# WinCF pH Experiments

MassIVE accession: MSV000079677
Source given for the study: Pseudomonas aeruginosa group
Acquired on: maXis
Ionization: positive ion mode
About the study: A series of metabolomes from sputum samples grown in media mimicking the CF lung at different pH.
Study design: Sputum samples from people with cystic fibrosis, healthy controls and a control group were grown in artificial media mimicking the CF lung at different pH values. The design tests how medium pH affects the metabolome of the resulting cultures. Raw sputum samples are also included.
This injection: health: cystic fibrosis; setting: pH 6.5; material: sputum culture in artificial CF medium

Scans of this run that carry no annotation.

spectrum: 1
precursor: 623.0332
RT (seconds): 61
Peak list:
picco 623.0283 int. 100 | picco 619.0534 int. 13 | picco 541.0173 int. 15 | picco 540.0053 int. 60 | picco 506.7754 int. 12 |
picco 478.2023 int. 11 | picco 477.9812 int. 15 | picco 474.0861 int. 11 | picco 455.9976 int. 21 | picco 373.9626 int. 11 |
picco 214.9801 int. 12 | picco 191.9601 int. 12 | picco 186.9424 int. 11 | picco 125.9905 int. 13

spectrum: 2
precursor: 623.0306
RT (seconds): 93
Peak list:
picco 623.0326 int. 100 | picco 619.4445 int. 18 | picco 619.0141 int. 18 | picco 560.0922 int. 19 | picco 558.0116 int. 37 |
picco 540.0065 int. 68 | picco 525.1106 int. 17 | picco 516.3066 int. 18 | picco 477.9891 int. 29 | picco 422.0638 int. 17 |
picco 414.8747 int. 25 | picco 413.9764 int. 17 | picco 411.9789 int. 19 | picco 330.0301 int. 17

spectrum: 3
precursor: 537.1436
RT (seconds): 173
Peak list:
picco 391.1246 int. 15 | picco 389.0939 int. 25 | picco 372.0821 int. 12 | picco 371.0806 int. 45 | picco 356.1057 int. 7 |
picco 282.0757 int. 5 | picco 259.0463 int. 36 | picco 253.2237 int. 4 | picco 242.0407 int. 10 | picco 241.0385 int. 100 |
picco 232.0773 int. 5 | picco 224.0265 int. 13 | picco 223.0273 int. 63 | picco 205.0176 int. 40

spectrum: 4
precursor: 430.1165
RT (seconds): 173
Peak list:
picco 342.1462 int. 14 | picco 312.6782 int. 13 | picco 285.1240 int. 14 | picco 284.1021 int. 18 | picco 282.2849 int. 15 |
picco 259.0468 int. 63 | picco 248.0815 int. 16 | picco 242.0433 int. 17 | picco 241.0362 int. 100 | picco 224.0277 int. 17 |
picco 223.0270 int. 66 | picco 205.0188 int. 34 | picco 201.0941 int. 14 | picco 139.0902 int. 14

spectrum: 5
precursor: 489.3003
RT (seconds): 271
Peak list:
picco 489.2969 int. 100 | picco 410.1750 int. 29 | picco 386.3174 int. 22 | picco 380.0916 int. 31 | picco 359.2456 int. 24 |
picco 332.2290 int. 24 | picco 313.2178 int. 27 | picco 273.0074 int. 26 | picco 229.1159 int. 22 | picco 226.1678 int. 25 |
picco 220.9608 int. 24 | picco 150.9536 int. 22 | picco 149.0307 int. 24 | picco 115.0410 int. 26

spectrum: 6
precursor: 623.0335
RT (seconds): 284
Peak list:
picco 623.0309 int. 100 | picco 620.9635 int. 26 | picco 612.7986 int. 29 | picco 609.8448 int. 30 | picco 540.0097 int. 92 |
picco 518.0426 int. 25 | picco 477.9823 int. 34 | picco 391.9840 int. 29 | picco 374.0206 int. 24 | picco 373.9668 int. 26 |
picco 363.2735 int. 24 | picco 353.9609 int. 25 | picco 290.9231 int. 24 | picco 177.1118 int. 26

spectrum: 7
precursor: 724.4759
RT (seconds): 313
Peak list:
picco 476.9644 int. 10 | picco 441.2081 int. 9 | picco 439.7063 int. 12 | picco 438.1950 int. 38 | picco 438.0864 int. 9 |
picco 437.2657 int. 26 | picco 437.1953 int. 100 | picco 436.3448 int. 16 | picco 397.1602 int. 9 | picco 314.3007 int. 12 |
picco 310.2758 int. 11 | picco 241.0778 int. 11 | picco 203.0523 int. 11 | picco 184.0808 int. 11

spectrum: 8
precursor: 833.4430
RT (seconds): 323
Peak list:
picco 732.8062 int. 13 | picco 591.0482 int. 13 | picco 550.1117 int. 13 | picco 455.2613 int. 13 | picco 439.1975 int. 13 |
picco 439.1350 int. 16 | picco 438.1950 int. 31 | picco 438.1442 int. 11 | picco 437.1927 int. 100 | picco 419.1161 int. 12 |
picco 284.9492 int. 13 | picco 281.1402 int. 12 | picco 245.2684 int. 13 | picco 184.0817 int. 31

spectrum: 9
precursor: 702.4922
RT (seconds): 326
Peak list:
picco 289.2938 int. 27 | picco 288.2899 int. 100 | picco 286.2737 int. 4 | picco 185.0759 int. 6 | picco 184.1173 int. 4 |
picco 184.0740 int. 59

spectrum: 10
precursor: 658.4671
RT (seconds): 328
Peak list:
picco 500.8771 int. 8 | picco 461.2421 int. 8 | picco 438.1998 int. 8 | picco 423.5065 int. 9 | picco 354.3160 int. 10 |
picco 344.0423 int. 9 | picco 323.1295 int. 8 | picco 306.8567 int. 8 | picco 304.8508 int. 8 | picco 245.2673 int. 40 |
picco 244.2635 int. 100 | picco 225.1110 int. 9 | picco 174.1429 int. 8 | picco 140.1502 int. 11

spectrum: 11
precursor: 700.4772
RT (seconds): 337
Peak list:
picco 438.2007 int. 12 | picco 437.1912 int. 10 | picco 436.1664 int. 6 | picco 287.2754 int. 8 | picco 287.2190 int. 5 |
picco 286.3166 int. 5 | picco 286.2749 int. 34 | picco 284.2654 int. 5 | picco 268.2652 int. 18 | picco 227.0867 int. 5 |
picco 184.1240 int. 6 | picco 184.0728 int. 100 | picco 147.0666 int. 7 | picco 129.0591 int. 5

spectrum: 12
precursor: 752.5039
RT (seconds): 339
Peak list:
picco 679.0206 int. 13 | picco 529.1855 int. 19 | picco 489.9883 int. 11 | picco 459.1139 int. 12 | picco 439.2766 int. 13 |
picco 438.1935 int. 23 | picco 437.1910 int. 100 | picco 380.6768 int. 15 | picco 341.0620 int. 15 | picco 340.1522 int. 11 |
picco 337.2330 int. 11 | picco 315.1643 int. 15 | picco 184.0757 int. 15 | picco 130.0590 int. 15

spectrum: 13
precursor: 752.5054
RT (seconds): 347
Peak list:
picco 643.9918 int. 8 | picco 637.2123 int. 8 | picco 569.9296 int. 9 | picco 440.2318 int. 9 | picco 438.1989 int. 41 |
picco 437.1928 int. 100 | picco 436.1873 int. 9 | picco 365.0564 int. 8 | picco 214.1097 int. 8 | picco 184.0735 int. 11 |
picco 150.9757 int. 9 | picco 130.0546 int. 10 | picco 129.0506 int. 14 | picco 116.0689 int. 9

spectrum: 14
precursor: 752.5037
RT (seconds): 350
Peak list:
picco 618.6631 int. 9 | picco 541.8033 int. 8 | picco 462.9173 int. 9 | picco 455.1960 int. 15 | picco 438.1943 int. 17 |
picco 437.1938 int. 100 | picco 431.8968 int. 12 | picco 346.1398 int. 8 | picco 338.3084 int. 12 | picco 337.1075 int. 12 |
picco 301.1521 int. 8 | picco 205.0968 int. 8 | picco 184.0727 int. 9 | picco 141.1441 int. 9

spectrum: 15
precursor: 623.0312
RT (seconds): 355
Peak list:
picco 623.0331 int. 100 | picco 558.0052 int. 24 | picco 541.0094 int. 18 | picco 540.0025 int. 55 | picco 504.4245 int. 22 |
picco 428.2115 int. 19 | picco 383.1050 int. 26 | picco 338.3047 int. 27 | picco 337.2410 int. 19 | picco 308.1115 int. 19 |
picco 307.2279 int. 20 | picco 291.0280 int. 17 | picco 164.9323 int. 19 | picco 102.9954 int. 18

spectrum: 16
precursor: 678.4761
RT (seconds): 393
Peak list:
picco 661.4453 int. 16 | picco 333.2591 int. 16 | picco 317.1970 int. 15 | picco 291.2337 int. 23 | picco 283.1271 int. 16 |
picco 273.2227 int. 17 | picco 260.9492 int. 16 | picco 247.2379 int. 20 | picco 247.2032 int. 37 | picco 193.1242 int. 16 |
picco 185.0746 int. 15 | picco 184.0717 int. 100 | picco 133.0851 int. 40 | picco 131.0661 int. 15

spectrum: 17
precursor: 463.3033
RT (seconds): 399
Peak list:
picco 463.3033 int. 100 | picco 461.3187 int. 9 | picco 361.2339 int. 10 | picco 344.9977 int. 11 | picco 343.2188 int. 8 |
picco 324.9004 int. 8 | picco 296.1948 int. 9 | picco 274.0070 int. 8 | picco 271.0602 int. 9 | picco 258.0479 int. 9 |
picco 135.0871 int. 9 | picco 129.1019 int. 9 | picco 128.1078 int. 9 | picco 95.0569 int. 9

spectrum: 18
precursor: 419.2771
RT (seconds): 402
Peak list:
picco 419.2772 int. 100 | picco 359.2118 int. 25 | picco 311.9403 int. 17 | picco 301.1416 int. 15 | picco 295.1968 int. 14 |
picco 271.1584 int. 15 | picco 270.2787 int. 15 | picco 252.1555 int. 16 | picco 243.2833 int. 16 | picco 217.1217 int. 14 |
picco 216.9723 int. 14 | picco 196.0521 int. 14 | picco 149.0194 int. 15 | picco 99.0952 int. 14

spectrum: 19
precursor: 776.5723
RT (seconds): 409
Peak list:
picco 759.5331 int. 9 | picco 504.3843 int. 8 | picco 482.3084 int. 8 | picco 418.0265 int. 8 | picco 364.9346 int. 10 |
picco 337.2881 int. 9 | picco 324.9472 int. 9 | picco 257.2472 int. 13 | picco 213.2214 int. 14 | picco 205.1508 int. 9 |
picco 185.0727 int. 18 | picco 184.0713 int. 100 | picco 177.1176 int. 14 | picco 133.0845 int. 14

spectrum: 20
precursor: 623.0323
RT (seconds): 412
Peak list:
picco 623.0292 int. 100 | picco 621.3737 int. 19 | picco 607.0890 int. 20 | picco 560.1157 int. 23 | picco 470.9191 int. 17 |
picco 413.9642 int. 17 | picco 372.1506 int. 16 | picco 331.2300 int. 23 | picco 324.3024 int. 18 | picco 323.2588 int. 59 |
picco 323.2117 int. 18 | picco 321.2303 int. 21 | picco 319.2229 int. 30 | picco 129.0591 int. 18

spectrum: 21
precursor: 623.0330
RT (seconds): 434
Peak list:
picco 623.0296 int. 100 | picco 620.4286 int. 45 | picco 619.4302 int. 52 | picco 540.0040 int. 32 | picco 445.0201 int. 26 |
picco 350.2496 int. 33 | picco 321.2409 int. 29 | picco 270.3133 int. 34 | picco 265.2568 int. 26 | picco 225.1916 int. 27 |
picco 218.1600 int. 27 | picco 184.0739 int. 33 | picco 151.1003 int. 26 | picco 137.1327 int. 32

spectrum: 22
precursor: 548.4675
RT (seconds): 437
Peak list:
picco 548.4684 int. 100 | picco 504.3802 int. 13 | picco 421.3088 int. 13 | picco 370.9630 int. 13 | picco 347.2503 int. 13 |
picco 307.1878 int. 14 | picco 279.1942 int. 13 | picco 271.2831 int. 36 | picco 270.2811 int. 81 | picco 220.1816 int. 28 |
picco 219.2200 int. 15 | picco 219.1742 int. 84 | picco 206.1144 int. 13 | picco 124.0769 int. 19

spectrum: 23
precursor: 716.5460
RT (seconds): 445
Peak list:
picco 577.5359 int. 17 | picco 575.5026 int. 58 | picco 503.3027 int. 19 | picco 409.2664 int. 14 | picco 311.2636 int. 14 |
picco 309.2259 int. 14 | picco 295.3065 int. 15 | picco 221.1326 int. 16 | picco 185.0856 int. 16 | picco 184.1106 int. 14 |
picco 184.0715 int. 100 | picco 178.1274 int. 16 | picco 177.1133 int. 22 | picco 133.0873 int. 22

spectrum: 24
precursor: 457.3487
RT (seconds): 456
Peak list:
picco 457.3497 int. 100 | picco 383.3525 int. 13 | picco 379.3288 int. 12 | picco 369.2191 int. 12 | picco 327.1151 int. 13 |
picco 295.1867 int. 13 | picco 281.1971 int. 15 | picco 271.3354 int. 14 | picco 245.0725 int. 13 | picco 240.0327 int. 15 |
picco 184.0666 int. 14 | picco 168.1027 int. 12 | picco 146.0777 int. 15 | picco 129.0513 int. 14

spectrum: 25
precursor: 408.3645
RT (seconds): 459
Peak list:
picco 348.3326 int. 12 | picco 347.1798 int. 12 | picco 272.2300 int. 13 | picco 264.2685 int. 100 | picco 249.1064 int. 12 |
picco 235.1245 int. 13 | picco 184.1132 int. 14 | picco 184.0743 int. 50 | picco 166.0217 int. 12 | picco 163.1477 int. 14 |
picco 163.0208 int. 15 | picco 133.0875 int. 12 | picco 107.0676 int. 13 | picco 95.0822 int. 12

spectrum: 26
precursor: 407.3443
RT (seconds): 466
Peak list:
picco 407.3405 int. 100 | picco 367.2173 int. 12 | picco 269.1759 int. 13 | picco 264.2670 int. 68 | picco 184.0733 int. 79 |
picco 182.0859 int. 14 | picco 149.0283 int. 16 | picco 140.0745 int. 14 | picco 133.0918 int. 22 | picco 123.0783 int. 14 |
picco 122.0572 int. 13 | picco 109.1012 int. 12 | picco 108.0718 int. 14 | picco 105.0799 int. 15

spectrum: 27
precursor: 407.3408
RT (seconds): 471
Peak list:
picco 407.3453 int. 100 | picco 392.4087 int. 12 | picco 376.7006 int. 8 | picco 368.4019 int. 7 | picco 361.2717 int. 9 |
picco 360.2674 int. 9 | picco 356.1929 int. 8 | picco 343.2536 int. 7 | picco 327.2767 int. 8 | picco 265.2792 int. 13 |
picco 264.2677 int. 33 | picco 185.0772 int. 9 | picco 184.0730 int. 46 | picco 155.0077 int. 7

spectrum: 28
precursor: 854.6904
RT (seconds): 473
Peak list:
picco 794.6032 int. 14 | picco 575.5087 int. 8 | picco 553.2560 int. 12 | picco 427.3067 int. 9 | picco 366.1375 int. 10 |
picco 349.2231 int. 8 | picco 327.3701 int. 10 | picco 323.1864 int. 8 | picco 205.0823 int. 9 | picco 187.0673 int. 10 |
picco 185.0767 int. 21 | picco 184.0729 int. 100 | picco 138.0517 int. 9 | picco 126.0542 int. 13

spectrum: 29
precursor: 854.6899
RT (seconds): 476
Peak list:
picco 854.6974 int. 13 | picco 852.4172 int. 8 | picco 795.4840 int. 10 | picco 794.5967 int. 14 | picco 725.2609 int. 8 |
picco 468.0163 int. 8 | picco 397.3624 int. 10 | picco 366.1435 int. 9 | picco 341.3636 int. 14 | picco 341.3011 int. 9 |
picco 323.2189 int. 10 | picco 186.0811 int. 15 | picco 184.0730 int. 100 | picco 146.9798 int. 8

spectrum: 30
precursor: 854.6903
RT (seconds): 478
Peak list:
picco 854.6873 int. 12 | picco 794.6104 int. 11 | picco 780.7144 int. 13 | picco 571.2217 int. 12 | picco 366.1388 int. 17 |
picco 206.0890 int. 11 | picco 204.0884 int. 18 | picco 186.0756 int. 13 | picco 185.1182 int. 11 | picco 185.0707 int. 17 |
picco 184.0733 int. 100 | picco 157.8147 int. 10 | picco 138.0562 int. 11 | picco 99.0479 int. 11

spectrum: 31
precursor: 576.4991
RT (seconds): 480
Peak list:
picco 576.4958 int. 100 | picco 455.3315 int. 6 | picco 335.1303 int. 8 | picco 321.1993 int. 6 | picco 307.2294 int. 6 |
picco 305.2068 int. 9 | picco 300.3131 int. 12 | picco 299.3144 int. 17 | picco 298.3091 int. 53 | picco 297.8839 int. 6 |
picco 259.1726 int. 9 | picco 219.1746 int. 40 | picco 184.0686 int. 11 | picco 133.0801 int. 7

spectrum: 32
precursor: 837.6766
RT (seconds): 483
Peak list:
picco 837.6796 int. 22 | picco 780.5901 int. 8 | picco 580.6091 int. 7 | picco 579.5474 int. 13 | picco 579.5306 int. 10 |
picco 483.3239 int. 7 | picco 314.0824 int. 8 | picco 290.1371 int. 7 | picco 204.1018 int. 8 | picco 187.0840 int. 12 |
picco 186.0746 int. 13 | picco 185.0781 int. 8 | picco 184.0721 int. 100 | picco 154.9955 int. 7

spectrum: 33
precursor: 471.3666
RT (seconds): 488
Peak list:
picco 471.3659 int. 100 | picco 410.2517 int. 8 | picco 381.3058 int. 7 | picco 331.2119 int. 7 | picco 276.9864 int. 7 |
picco 215.2600 int. 6 | picco 156.1384 int. 8 | picco 153.1203 int. 6 | picco 141.1538 int. 9 | picco 123.1155 int. 6 |
picco 121.1035 int. 9 | picco 110.0811 int. 6 | picco 98.1024 int. 8 | picco 95.0861 int. 6

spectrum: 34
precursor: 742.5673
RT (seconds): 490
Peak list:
picco 683.5037 int. 9 | picco 605.5474 int. 7 | picco 602.5554 int. 5 | picco 599.6179 int. 5 | picco 435.0664 int. 5 |
picco 247.2459 int. 5 | picco 233.2230 int. 5 | picco 185.0749 int. 11 | picco 184.1059 int. 6 | picco 184.0725 int. 100 |
picco 163.1475 int. 5 | picco 150.1340 int. 5 | picco 146.9838 int. 5 | picco 70.9246 int. 5

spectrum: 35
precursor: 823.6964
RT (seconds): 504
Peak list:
picco 628.5897 int. 5 | picco 621.1182 int. 5 | picco 425.3491 int. 7 | picco 424.3468 int. 31 | picco 423.4173 int. 5 |
picco 423.3459 int. 94 | picco 423.2696 int. 5 | picco 397.2559 int. 5 | picco 274.8833 int. 5 | picco 187.1465 int. 6 |
picco 186.0769 int. 6 | picco 185.0772 int. 7 | picco 184.0739 int. 100 | picco 168.0642 int. 5

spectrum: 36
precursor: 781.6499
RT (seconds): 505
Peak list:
picco 724.4724 int. 4 | picco 641.5954 int. 6 | picco 424.3453 int. 6 | picco 423.3444 int. 34 | picco 421.2829 int. 5 |
picco 381.3039 int. 5 | picco 337.2688 int. 4 | picco 185.0777 int. 10 | picco 184.0732 int. 100 | picco 146.9805 int. 6

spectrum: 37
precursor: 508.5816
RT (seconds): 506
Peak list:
picco 508.5826 int. 100 | picco 493.4228 int. 11 | picco 438.4403 int. 11 | picco 435.4113 int. 11 | picco 286.3014 int. 11 |
picco 279.1611 int. 10 | picco 229.2125 int. 11 | picco 227.1228 int. 11 | picco 226.1861 int. 14 | picco 206.0517 int. 10 |
picco 184.0743 int. 10 | picco 155.1292 int. 10 | picco 135.0065 int. 10 | picco 117.0604 int. 12

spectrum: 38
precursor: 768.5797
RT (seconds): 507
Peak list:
picco 768.5708 int. 16 | picco 766.5907 int. 7 | picco 709.5233 int. 6 | picco 707.5552 int. 8 | picco 583.5056 int. 8 |
picco 563.5385 int. 6 | picco 259.2854 int. 7 | picco 186.0802 int. 7 | picco 185.0744 int. 19 | picco 184.1081 int. 7 |
picco 184.0742 int. 100 | picco 146.9799 int. 10 | picco 144.0665 int. 6 | picco 115.9533 int. 9

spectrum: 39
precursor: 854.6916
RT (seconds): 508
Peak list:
picco 854.6861 int. 16 | picco 852.6711 int. 8 | picco 852.5670 int. 6 | picco 794.6013 int. 11 | picco 672.3151 int. 6 |
picco 493.3384 int. 6 | picco 483.5248 int. 6 | picco 445.2215 int. 7 | picco 399.2230 int. 6 | picco 217.1043 int. 6 |
picco 204.0848 int. 8 | picco 185.0733 int. 25 | picco 184.0727 int. 100 | picco 121.0642 int. 6

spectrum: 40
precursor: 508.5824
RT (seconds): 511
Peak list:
picco 508.5863 int. 100 | picco 506.3869 int. 14 | picco 506.3287 int. 15 | picco 505.4748 int. 14 | picco 466.4294 int. 15 |
picco 395.1943 int. 14 | picco 350.0936 int. 15 | picco 339.0650 int. 17 | picco 256.2620 int. 24 | picco 221.1119 int. 13 |
picco 185.1289 int. 13 | picco 183.1517 int. 15 | picco 155.1020 int. 14 | picco 133.0894 int. 16

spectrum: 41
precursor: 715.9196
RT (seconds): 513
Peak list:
picco 520.5124 int. 4 | picco 204.0860 int. 18 | picco 184.0723 int. 100 | picco 168.0653 int. 7

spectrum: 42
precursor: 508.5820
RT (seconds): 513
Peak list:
picco 508.5804 int. 100 | picco 490.4685 int. 10 | picco 490.3673 int. 10 | picco 460.3569 int. 11 | picco 450.1926 int. 10 |
picco 396.2733 int. 11 | picco 392.7870 int. 11 | picco 303.1492 int. 10 | picco 301.1038 int. 10 | picco 293.1751 int. 11 |
picco 256.2948 int. 18 | picco 192.8450 int. 12 | picco 184.0700 int. 11 | picco 104.1120 int. 14

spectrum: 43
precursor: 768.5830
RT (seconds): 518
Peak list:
picco 727.5529 int. 6 | picco 709.5127 int. 11 | picco 707.5082 int. 6 | picco 563.5598 int. 6 | picco 483.5460 int. 5 |
picco 476.8684 int. 6 | picco 416.3979 int. 6 | picco 186.0739 int. 9 | picco 185.0775 int. 21 | picco 184.0734 int. 100 |
picco 183.9107 int. 6 | picco 169.1195 int. 6 | picco 167.9866 int. 5 | picco 158.9199 int. 5

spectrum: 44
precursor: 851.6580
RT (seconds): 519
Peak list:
picco 808.0023 int. 5 | picco 794.6175 int. 12 | picco 794.5821 int. 7 | picco 793.6831 int. 8 | picco 792.6030 int. 6 |
picco 755.5630 int. 5 | picco 482.5421 int. 6 | picco 366.1348 int. 6 | picco 306.3270 int. 5 | picco 204.0804 int. 6 |
picco 186.0759 int. 5 | picco 185.0738 int. 6 | picco 184.0735 int. 100 | picco 104.1057 int. 6

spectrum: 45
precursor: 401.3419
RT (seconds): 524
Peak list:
picco 401.3380 int. 100 | picco 399.2988 int. 19 | picco 383.3318 int. 22 | picco 283.3277 int. 11 | picco 265.2705 int. 12 |
picco 264.2646 int. 15 | picco 184.0731 int. 23 | picco 179.1092 int. 14 | picco 161.1354 int. 11 | picco 159.1231 int. 14 |
picco 157.1010 int. 12 | picco 151.8488 int. 13 | picco 129.0705 int. 11 | picco 95.0841 int. 12

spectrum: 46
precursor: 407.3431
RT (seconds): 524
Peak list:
picco 349.1754 int. 12 | picco 292.2942 int. 14 | picco 265.2588 int. 12 | picco 264.2682 int. 34 | picco 262.2479 int. 13 |
picco 199.1678 int. 13 | picco 185.0870 int. 14 | picco 184.0734 int. 100 | picco 183.8246 int. 11 | picco 181.0458 int. 13 |
picco 156.9964 int. 12 | picco 124.9994 int. 35 | picco 121.1056 int. 13 | picco 104.1079 int. 11

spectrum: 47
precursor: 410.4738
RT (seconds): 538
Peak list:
picco 410.4708 int. 100 | picco 372.2543 int. 11 | picco 367.2472 int. 12 | picco 343.2171 int. 10 | picco 293.1583 int. 11 |
picco 265.2777 int. 17 | picco 264.2663 int. 32 | picco 242.2833 int. 10 | picco 208.8804 int. 12 | picco 185.0828 int. 10 |
picco 184.0753 int. 36 | picco 135.1266 int. 11 | picco 133.0985 int. 13 | picco 125.0015 int. 19

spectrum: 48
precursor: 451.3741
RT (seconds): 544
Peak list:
picco 451.3702 int. 70 | picco 449.4653 int. 34 | picco 436.4810 int. 40 | picco 389.2213 int. 35 | picco 282.3277 int. 31 |
picco 254.2871 int. 96 | picco 230.2495 int. 65 | picco 226.2527 int. 100 | picco 212.2383 int. 40 | picco 198.2195 int. 37 |
picco 185.1283 int. 37 | picco 148.1168 int. 32 | picco 113.0454 int. 32 | picco 112.1092 int. 31

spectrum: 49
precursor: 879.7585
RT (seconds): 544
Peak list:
picco 556.5349 int. 4 | picco 454.4981 int. 4 | picco 453.3795 int. 6 | picco 452.3777 int. 40 | picco 451.3758 int. 100 |
picco 184.0754 int. 11

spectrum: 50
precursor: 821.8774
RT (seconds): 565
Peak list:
picco 818.6709 int. 4 | picco 810.7429 int. 4 | picco 760.5740 int. 8 | picco 538.6008 int. 5 | picco 484.5381 int. 5 |
picco 483.5320 int. 24 | picco 482.5306 int. 59 | picco 454.5042 int. 5 | picco 403.3755 int. 5 | picco 320.2591 int. 4 |
picco 292.2090 int. 4 | picco 186.0772 int. 9 | picco 185.0741 int. 8 | picco 184.0729 int. 100

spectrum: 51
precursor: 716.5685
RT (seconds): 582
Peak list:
picco 536.5062 int. 29 | picco 520.5041 int. 15 | picco 519.4985 int. 29 | picco 518.4962 int. 57 | picco 506.4920 int. 17 |
picco 438.5028 int. 21 | picco 282.2793 int. 18 | picco 272.2590 int. 24 | picco 265.2741 int. 22 | picco 264.2681 int. 96 |
picco 253.2712 int. 10 | picco 252.2657 int. 15 | picco 184.0734 int. 100 | picco 165.1165 int. 11

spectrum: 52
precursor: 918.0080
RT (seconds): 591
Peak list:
picco 784.5735 int. 4 | picco 783.5683 int. 6 | picco 782.5658 int. 7 | picco 665.4659 int. 4 | picco 630.6396 int. 5 |
picco 523.5981 int. 4 | picco 522.5945 int. 12 | picco 502.8534 int. 5 | picco 482.5388 int. 8 | picco 440.5069 int. 5 |
picco 439.5076 int. 46 | picco 438.5029 int. 100 | picco 274.7772 int. 5 | picco 255.1151 int. 5

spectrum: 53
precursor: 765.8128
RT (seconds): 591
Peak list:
picco 763.6022 int. 4 | picco 762.5840 int. 6 | picco 725.5004 int. 4 | picco 577.5128 int. 5 | picco 522.5911 int. 8 |
picco 482.5252 int. 10 | picco 481.5154 int. 11 | picco 480.5124 int. 27 | picco 186.0792 int. 6 | picco 185.0770 int. 19 |
picco 184.0722 int. 100 | picco 164.0069 int. 10 | picco 120.9874 int. 6 | picco 120.9677 int. 6

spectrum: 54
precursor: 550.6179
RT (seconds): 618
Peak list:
picco 550.6154 int. 100 | picco 532.5498 int. 25 | picco 493.5459 int. 20 | picco 384.0960 int. 21 | picco 311.2943 int. 54 |
picco 298.3065 int. 27 | picco 294.1786 int. 21 | picco 282.3165 int. 37 | picco 270.2765 int. 77 | picco 269.9770 int. 21 |
picco 268.3106 int. 23 | picco 267.2794 int. 20 | picco 264.2690 int. 20 | picco 254.2850 int. 23

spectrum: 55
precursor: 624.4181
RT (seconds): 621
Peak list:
picco 622.0311 int. 13 | picco 608.3906 int. 21 | picco 607.3942 int. 34 | picco 553.3338 int. 13 | picco 552.3298 int. 45 |
picco 551.3300 int. 100 | picco 497.2666 int. 7 | picco 496.2668 int. 41 | picco 495.2647 int. 92 | picco 440.2084 int. 17 |
picco 439.2015 int. 17 | picco 347.2721 int. 6 | picco 161.1353 int. 6 | picco 147.1219 int. 6

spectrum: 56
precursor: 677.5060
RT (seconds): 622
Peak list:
picco 677.5052 int. 100 | picco 675.7359 int. 13 | picco 674.6577 int. 21 | picco 616.5643 int. 13 | picco 599.7887 int. 13 |
picco 590.4783 int. 15 | picco 466.5336 int. 19 | picco 413.2646 int. 13 | picco 410.3965 int. 14 | picco 332.3486 int. 13 |
picco 305.2048 int. 13 | picco 292.3281 int. 13 | picco 292.3024 int. 27 | picco 123.0868 int. 13

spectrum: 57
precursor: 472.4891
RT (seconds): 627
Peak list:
picco 472.4877 int. 100 | picco 469.5455 int. 32 | picco 469.3808 int. 20 | picco 384.8946 int. 15 | picco 301.1407 int. 17 |
picco 275.1645 int. 14 | picco 262.0817 int. 13 | picco 231.2523 int. 14 | picco 217.2311 int. 16 | picco 167.1101 int. 13 |
picco 162.0534 int. 28 | picco 151.1498 int. 14 | picco 132.9913 int. 13 | picco 104.9742 int. 29

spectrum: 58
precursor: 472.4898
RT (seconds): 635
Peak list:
picco 472.4863 int. 100 | picco 470.4645 int. 9 | picco 470.3890 int. 18 | picco 469.5464 int. 23 | picco 381.1896 int. 8 |
picco 288.1868 int. 10 | picco 287.1761 int. 11 | picco 254.2782 int. 8 | picco 245.2906 int. 8 | picco 227.2536 int. 9 |
picco 158.1794 int. 9 | picco 151.1506 int. 10 | picco 136.0872 int. 8 | picco 111.1139 int. 8

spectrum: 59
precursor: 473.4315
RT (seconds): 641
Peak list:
picco 471.4120 int. 89 | picco 471.3630 int. 87 | picco 470.5359 int. 100 | picco 454.4041 int. 75 | picco 452.4851 int. 74 |
picco 412.7674 int. 81 | picco 242.1930 int. 86 | picco 223.2090 int. 76 | picco 221.1528 int. 86 | picco 209.9270 int. 89 |
picco 167.0706 int. 71 | picco 151.1221 int. 81 | picco 123.0448 int. 90 | picco 101.0938 int. 71

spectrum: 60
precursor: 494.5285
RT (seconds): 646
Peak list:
picco 494.5291 int. 100 | picco 492.5936 int. 10 | picco 492.5471 int. 20 | picco 478.5288 int. 13 | picco 436.3690 int. 11 |
picco 310.3446 int. 8 | picco 285.2947 int. 8 | picco 257.2818 int. 9 | picco 256.2608 int. 11 | picco 254.2849 int. 21 |
picco 242.2858 int. 9 | picco 226.2464 int. 8 | picco 217.0716 int. 8 | picco 162.9951 int. 8

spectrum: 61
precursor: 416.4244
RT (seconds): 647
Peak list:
picco 416.4237 int. 100 | picco 373.2897 int. 8 | picco 276.2652 int. 8 | picco 235.1271 int. 8 | picco 209.0207 int. 11 |
picco 204.0274 int. 7 | picco 166.0982 int. 7 | picco 162.9925 int. 7 | picco 161.0695 int. 8 | picco 149.1346 int. 7 |
picco 132.0934 int. 8 | picco 131.0901 int. 8 | picco 127.0322 int. 8 | picco 125.0705 int. 8

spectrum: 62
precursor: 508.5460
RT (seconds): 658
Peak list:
picco 508.5486 int. 100 | picco 506.5318 int. 18 | picco 469.3894 int. 18 | picco 464.5305 int. 15 | picco 295.3191 int. 13 |
picco 284.2980 int. 22 | picco 256.2580 int. 15 | picco 255.2867 int. 19 | picco 254.2850 int. 37 | picco 253.2722 int. 13 |
picco 243.2836 int. 13 | picco 226.2543 int. 17 | picco 133.0909 int. 15 | picco 128.1452 int. 16

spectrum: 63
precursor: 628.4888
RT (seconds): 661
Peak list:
picco 626.5823 int. 7 | picco 562.5089 int. 12 | picco 561.5085 int. 38 | picco 560.5010 int. 100 | picco 560.2805 int. 9 |
picco 357.2932 int. 8 | picco 333.2445 int. 7 | picco 311.3019 int. 7 | picco 291.2350 int. 8 | picco 290.6891 int. 8 |
picco 263.2372 int. 8 | picco 134.0542 int. 7 | picco 124.0857 int. 13 | picco 111.0929 int. 9

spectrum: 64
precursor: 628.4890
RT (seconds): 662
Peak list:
picco 626.7001 int. 8 | picco 562.5099 int. 12 | picco 561.5013 int. 88 | picco 560.5003 int. 100 | picco 558.5833 int. 9 |
picco 486.3832 int. 8 | picco 456.2950 int. 8 | picco 446.5267 int. 10 | picco 401.1595 int. 9 | picco 345.2159 int. 8 |
picco 282.3517 int. 9 | picco 254.9760 int. 8 | picco 177.1197 int. 8 | picco 89.0596 int. 9

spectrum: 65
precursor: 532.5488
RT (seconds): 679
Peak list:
picco 532.5516 int. 100 | picco 529.5924 int. 12 | picco 495.5397 int. 12 | picco 494.5365 int. 21 | picco 443.5107 int. 12 |
picco 443.3977 int. 12 | picco 261.2240 int. 13 | picco 189.1272 int. 11 | picco 167.1055 int. 11 | picco 165.1097 int. 12 |
picco 161.1316 int. 14 | picco 150.1012 int. 13 | picco 147.0869 int. 12 | picco 124.0896 int. 15

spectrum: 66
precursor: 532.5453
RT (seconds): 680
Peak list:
picco 532.5504 int. 100 | picco 529.5667 int. 16 | picco 516.5446 int. 12 | picco 494.5336 int. 26 | picco 486.4431 int. 14 |
picco 403.4145 int. 12 | picco 333.1413 int. 15 | picco 268.3028 int. 23 | picco 259.0949 int. 14 | picco 255.0791 int. 12 |
picco 234.1485 int. 15 | picco 135.0026 int. 18 | picco 123.1119 int. 15 | picco 109.0955 int. 15

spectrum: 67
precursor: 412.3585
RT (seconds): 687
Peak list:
picco 412.3571 int. 100 | picco 410.4773 int. 12 | picco 410.4363 int. 46 | picco 397.2049 int. 13 | picco 369.2582 int. 9 |
picco 270.2729 int. 11 | picco 257.2638 int. 9 | picco 256.2701 int. 9 | picco 217.0686 int. 11 | picco 214.2149 int. 12 |
picco 203.0839 int. 11 | picco 195.0993 int. 14 | picco 186.1909 int. 15 | picco 158.1553 int. 12

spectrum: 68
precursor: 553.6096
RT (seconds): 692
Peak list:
picco 553.6100 int. 12 | picco 494.5726 int. 6 | picco 493.5482 int. 10 | picco 464.5197 int. 11 | picco 296.3329 int. 9 |
picco 282.3138 int. 35 | picco 282.2804 int. 17 | picco 278.2842 int. 18 | picco 271.2896 int. 8 | picco 265.2712 int. 41 |
picco 264.2687 int. 100 | picco 254.2837 int. 20 | picco 252.2685 int. 23 | picco 250.2566 int. 10

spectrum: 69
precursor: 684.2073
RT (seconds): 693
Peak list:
picco 615.4967 int. 44 | picco 431.0835 int. 39 | picco 430.0961 int. 30 | picco 429.0944 int. 100 | picco 361.0246 int. 31 |
picco 360.0290 int. 28 | picco 359.0313 int. 76 | picco 355.0735 int. 64 | picco 303.0189 int. 24 | picco 299.0650 int. 31 |
picco 239.0957 int. 77 | picco 227.0299 int. 31 | picco 223.0850 int. 26 | picco 221.0854 int. 32

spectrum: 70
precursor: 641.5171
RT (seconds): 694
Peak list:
picco 641.5095 int. 100 | picco 639.4171 int. 21 | picco 638.6263 int. 25 | picco 522.5718 int. 31 | picco 363.3181 int. 31 |
picco 341.3156 int. 29 | picco 339.2966 int. 28 | picco 282.2783 int. 19 | picco 271.2624 int. 21 | picco 265.2655 int. 36 |
picco 264.2714 int. 62 | picco 204.1204 int. 19 | picco 166.1003 int. 22 | picco 97.1017 int. 20

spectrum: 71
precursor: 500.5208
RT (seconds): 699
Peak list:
picco 500.5157 int. 47 | picco 498.5710 int. 33 | picco 497.5763 int. 100 | picco 480.5426 int. 10 | picco 465.5211 int. 11 |
picco 407.2457 int. 13 | picco 268.2955 int. 11 | picco 263.2049 int. 12 | picco 255.2883 int. 17 | picco 242.2830 int. 11 |
picco 178.1369 int. 11 | picco 138.1284 int. 11 | picco 135.0895 int. 10 | picco 123.1332 int. 13

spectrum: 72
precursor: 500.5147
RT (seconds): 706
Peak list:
picco 500.5148 int. 32 | picco 498.5764 int. 34 | picco 498.5019 int. 12 | picco 497.5717 int. 100 | picco 479.5402 int. 11 |
picco 375.1046 int. 10 | picco 291.2446 int. 10 | picco 282.3111 int. 9 | picco 269.2923 int. 9 | picco 255.2832 int. 19 |
picco 254.2811 int. 13 | picco 135.0454 int. 11 | picco 133.1051 int. 9 | picco 118.0861 int. 10

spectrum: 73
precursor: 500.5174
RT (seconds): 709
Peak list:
picco 500.5161 int. 23 | picco 498.5790 int. 44 | picco 497.5702 int. 100 | picco 445.3994 int. 8 | picco 286.3120 int. 11 |
picco 286.1439 int. 8 | picco 271.3078 int. 10 | picco 258.2799 int. 12 | picco 242.9444 int. 8 | picco 239.1761 int. 9 |
picco 226.2536 int. 9 | picco 207.1047 int. 8 | picco 173.9795 int. 12 | picco 124.0895 int. 10

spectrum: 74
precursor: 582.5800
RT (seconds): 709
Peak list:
picco 582.5799 int. 100 | picco 579.3307 int. 16 | picco 550.3584 int. 15 | picco 545.5240 int. 15 | picco 317.2850 int. 15 |
picco 312.2965 int. 20 | picco 311.2932 int. 46 | picco 299.3130 int. 21 | picco 298.3095 int. 61 | picco 288.7296 int. 14 |
picco 282.3075 int. 20 | picco 256.2562 int. 15 | picco 212.1186 int. 15 | picco 153.0684 int. 16

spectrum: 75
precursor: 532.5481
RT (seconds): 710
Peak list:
picco 532.5443 int. 100 | picco 530.5639 int. 11 | picco 488.2120 int. 13 | picco 427.1215 int. 12 | picco 299.1508 int. 11 |
picco 284.2949 int. 11 | picco 279.2335 int. 12 | picco 259.2720 int. 11 | picco 255.9953 int. 11 | picco 191.0933 int. 11 |
picco 181.0803 int. 11 | picco 151.1049 int. 11 | picco 124.1054 int. 11 | picco 124.0810 int. 11

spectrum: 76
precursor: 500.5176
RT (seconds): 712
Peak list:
picco 500.5223 int. 18 | picco 498.5833 int. 23 | picco 497.5768 int. 100 | picco 496.5847 int. 10 | picco 465.5607 int. 8 |
picco 363.2893 int. 8 | picco 272.2950 int. 8 | picco 269.3032 int. 8 | picco 258.2850 int. 8 | picco 244.2553 int. 8 |
picco 226.2508 int. 10 | picco 181.0810 int. 8 | picco 141.1659 int. 9 | picco 103.0340 int. 8

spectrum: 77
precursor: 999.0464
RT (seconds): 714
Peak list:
picco 942.8135 int. 5 | picco 882.7396 int. 5 | picco 881.7687 int. 5 | picco 866.4247 int. 4 | picco 497.5578 int. 5 |
picco 496.5677 int. 10 | picco 495.5671 int. 22 | picco 494.8922 int. 5 | picco 494.5623 int. 100 | picco 494.4922 int. 5 |
picco 418.9359 int. 6 | picco 264.9030 int. 4 | picco 124.0941 int. 5 | picco 111.0925 int. 4

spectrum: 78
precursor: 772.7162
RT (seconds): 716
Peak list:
picco 735.0320 int. 11 | picco 647.5509 int. 11 | picco 613.7592 int. 10 | picco 515.4811 int. 10 | picco 495.5689 int. 44 |
picco 494.5656 int. 100 | picco 481.4427 int. 10 | picco 323.1372 int. 10 | picco 321.2404 int. 16 | picco 267.1576 int. 11 |
picco 184.0715 int. 16 | picco 162.9956 int. 10 | picco 157.1038 int. 11 | picco 120.9615 int. 10

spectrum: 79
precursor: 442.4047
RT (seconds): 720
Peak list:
picco 442.4081 int. 100 | picco 440.4824 int. 9 | picco 398.3460 int. 9 | picco 397.3469 int. 11 | picco 380.3403 int. 16 |
picco 355.2076 int. 11 | picco 352.1459 int. 10 | picco 334.8688 int. 16 | picco 322.1444 int. 17 | picco 319.2753 int. 14 |
picco 300.1976 int. 11 | picco 270.3216 int. 12 | picco 198.2210 int. 10 | picco 155.0426 int. 19

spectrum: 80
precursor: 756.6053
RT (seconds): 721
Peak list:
picco 754.7013 int. 17 | picco 689.6224 int. 66 | picco 688.6313 int. 100 | picco 496.5698 int. 16 | picco 494.5670 int. 30 |
picco 359.3286 int. 22 | picco 342.8708 int. 15 | picco 319.1529 int. 20 | picco 280.2645 int. 15 | picco 260.1605 int. 16 |
picco 184.0749 int. 73 | picco 165.0175 int. 17 | picco 137.1347 int. 17 | picco 124.0856 int. 18

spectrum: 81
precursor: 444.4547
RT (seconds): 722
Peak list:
picco 444.4545 int. 100 | picco 442.4077 int. 15 | picco 442.3984 int. 15 | picco 425.4722 int. 9 | picco 385.1230 int. 11 |
picco 345.1825 int. 10 | picco 318.3237 int. 12 | picco 245.1067 int. 9 | picco 181.9483 int. 9 | picco 167.1016 int. 9 |
picco 139.1183 int. 13 | picco 135.0110 int. 9 | picco 95.0841 int. 11 | picco 91.0534 int. 12

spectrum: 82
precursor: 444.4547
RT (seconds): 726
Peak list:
picco 444.4539 int. 100 | picco 402.3180 int. 8 | picco 401.3935 int. 9 | picco 400.2156 int. 8 | picco 383.2599 int. 9 |
picco 325.0935 int. 9 | picco 266.1407 int. 10 | picco 265.2238 int. 12 | picco 251.1272 int. 14 | picco 181.1177 int. 9 |
picco 171.1339 int. 11 | picco 158.9624 int. 10 | picco 124.0854 int. 9 | picco 110.0726 int. 11

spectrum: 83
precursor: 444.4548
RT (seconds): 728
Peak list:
picco 444.4533 int. 100 | picco 442.5067 int. 13 | picco 442.3520 int. 12 | picco 433.1278 int. 11 | picco 429.2726 int. 15 |
picco 401.2581 int. 11 | picco 368.8824 int. 15 | picco 346.1909 int. 11 | picco 333.2221 int. 12 | picco 279.1570 int. 13 |
picco 255.1246 int. 18 | picco 158.9624 int. 12 | picco 152.1279 int. 13 | picco 123.0778 int. 13

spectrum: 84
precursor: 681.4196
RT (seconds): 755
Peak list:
picco 681.4189 int. 100 | picco 514.2488 int. 21 | picco 513.2355 int. 15 | picco 493.3263 int. 15 | picco 384.1323 int. 13 |
picco 383.1306 int. 17 | picco 382.1458 int. 21 | picco 381.1376 int. 37 | picco 326.0919 int. 12 | picco 325.0707 int. 21 |
picco 276.9672 int. 16 | picco 189.1764 int. 28 | picco 182.0935 int. 12 | picco 147.1170 int. 33

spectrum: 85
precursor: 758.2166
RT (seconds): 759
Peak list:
picco 755.7495 int. 17 | picco 713.3885 int. 22 | picco 503.1064 int. 34 | picco 430.0910 int. 22 | picco 429.0891 int. 48 |
picco 415.0416 int. 22 | picco 360.0240 int. 19 | picco 359.0255 int. 25 | picco 299.0586 int. 60 | picco 281.0534 int. 27 |
picco 239.0893 int. 33 | picco 225.0443 int. 19 | picco 184.0722 int. 100 | picco 167.0550 int. 22

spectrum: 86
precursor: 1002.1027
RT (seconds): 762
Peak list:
picco 497.5452 int. 9 | picco 496.5494 int. 30 | picco 495.5694 int. 33 | picco 494.5652 int. 100

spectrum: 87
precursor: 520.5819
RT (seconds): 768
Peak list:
picco 520.5808 int. 100 | picco 518.5317 int. 14 | picco 517.3195 int. 14 | picco 506.5200 int. 12 | picco 478.5263 int. 13 |
picco 464.5439 int. 15 | picco 464.5132 int. 15 | picco 295.1905 int. 13 | picco 279.1912 int. 12 | picco 279.0982 int. 12 |
picco 264.2732 int. 22 | picco 254.2815 int. 19 | picco 135.0056 int. 13 | picco 97.0971 int. 15

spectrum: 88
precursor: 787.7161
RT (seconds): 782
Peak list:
picco 785.6663 int. 9 | picco 784.5859 int. 16 | picco 725.4980 int. 11 | picco 557.1786 int. 9 | picco 509.5739 int. 9 |
picco 508.5705 int. 20 | picco 489.3461 int. 11 | picco 335.2065 int. 10 | picco 328.2626 int. 10 | picco 184.0728 int. 100 |
picco 165.0190 int. 12 | picco 146.9917 int. 9 | picco 124.0862 int. 14 | picco 119.0841 int. 10

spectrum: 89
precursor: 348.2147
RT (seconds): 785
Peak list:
picco 301.1775 int. 6 | picco 267.1291 int. 6 | picco 248.1504 int. 21 | picco 233.0938 int. 6 | picco 231.1437 int. 13 |
picco 230.1711 int. 13 | picco 230.1397 int. 100 | picco 206.1375 int. 27 | picco 149.0902 int. 12 | picco 148.0866 int. 46 |
picco 147.0816 int. 6 | picco 124.0884 int. 11 | picco 106.0850 int. 6 | picco 96.9184 int. 7

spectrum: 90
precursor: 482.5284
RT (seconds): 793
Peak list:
picco 482.5269 int. 100 | picco 362.8224 int. 9 | picco 339.2879 int. 12 | picco 272.1511 int. 9 | picco 264.2668 int. 9 |
picco 258.2773 int. 17 | picco 255.2885 int. 12 | picco 254.2822 int. 17 | picco 226.2560 int. 15 | picco 211.0692 int. 9 |
picco 184.0726 int. 9 | picco 121.1143 int. 10 | picco 109.0968 int. 9 | picco 101.0538 int. 9

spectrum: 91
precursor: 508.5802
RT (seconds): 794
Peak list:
picco 508.5789 int. 100 | picco 505.4654 int. 11 | picco 468.2399 int. 11 | picco 409.9942 int. 13 | picco 353.7327 int. 11 |
picco 338.0333 int. 12 | picco 330.1745 int. 11 | picco 321.1353 int. 12 | picco 306.8951 int. 13 | picco 294.9170 int. 11 |
picco 274.9062 int. 10 | picco 198.9659 int. 12 | picco 153.0244 int. 11 | picco 111.1188 int. 16

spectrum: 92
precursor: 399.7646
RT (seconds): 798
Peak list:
picco 379.7498 int. 22 | picco 379.2516 int. 20 | picco 370.7496 int. 47 | picco 370.2454 int. 21 | picco 362.2579 int. 23 |
picco 355.1852 int. 21 | picco 339.2152 int. 30 | picco 331.2213 int. 21 | picco 264.2716 int. 24 | picco 257.0067 int. 21 |
picco 256.0021 int. 52 | picco 232.9292 int. 20 | picco 184.0721 int. 100 | picco 109.0993 int. 21
